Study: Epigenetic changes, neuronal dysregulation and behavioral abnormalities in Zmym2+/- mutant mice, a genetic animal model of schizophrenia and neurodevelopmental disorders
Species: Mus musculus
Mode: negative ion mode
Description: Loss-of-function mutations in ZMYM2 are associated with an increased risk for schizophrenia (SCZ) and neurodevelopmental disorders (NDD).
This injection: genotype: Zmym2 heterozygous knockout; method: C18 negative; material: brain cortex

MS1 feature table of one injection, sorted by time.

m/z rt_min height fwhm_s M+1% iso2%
116.025 17.72 6.4e5 1 - -
172.063 17.72 5.7e5 1 - -
120.057 17.72 5.3e5 1 - -
92.025 17.72 5.1e5 1 - -
118.041 17.72 4.6e5 1 - -
91.030 17.72 4.2e5 1 - -
213.089 17.72 4.0e5 1 - -
132.057 17.72 4.0e5 3 8 11
186.078 17.72 3.4e5 2 - -
117.021 17.72 3.2e5 2 - -
135.895 17.72 1.2e6 3 - -
146.011 17.72 1.1e6 9 - -
150.991 17.72 1.0e6 10 - -
110.008 17.72 1.0e6 8 - -
83.025 17.72 8.7e5 2 - -
149.988 17.72 7.1e5 3 - -
133.052 17.72 4.7e5 3 8 -
149.976 17.72 3.4e5 3 - -
107.036 17.73 1.1e6 2 6 12
156.012 17.73 3.6e5 3 - -
135.895 17.74 1.0e6 1 - -
89.024 17.74 5.4e5 22 - -
135.895 17.77 9.8e5 3 - -
149.988 17.77 7.2e5 13 - -
149.989 17.77 5.3e5 2 - -
145.052 17.81 3.9e5 1 - -
337.311 17.82 1.5e6 5 - -
135.895 17.83 6.5e5 1 - -
338.314 17.83 3.9e5 4 11 -
136.892 17.84 2.5e6 5 - -
131.036 17.85 2.0e6 1 - -
145.052 17.85 1.3e6 1 - -
83.025 17.85 1.0e6 1 - -
146.011 17.85 9.3e5 5 - -
135.895 17.85 8.6e5 2 - -
130.041 17.85 7.0e5 1 - -
133.052 17.85 6.4e5 1 - -
90.009 17.85 6.3e5 1 - -
157.052 17.85 5.9e5 1 - -
120.057 17.85 5.2e5 1 - -
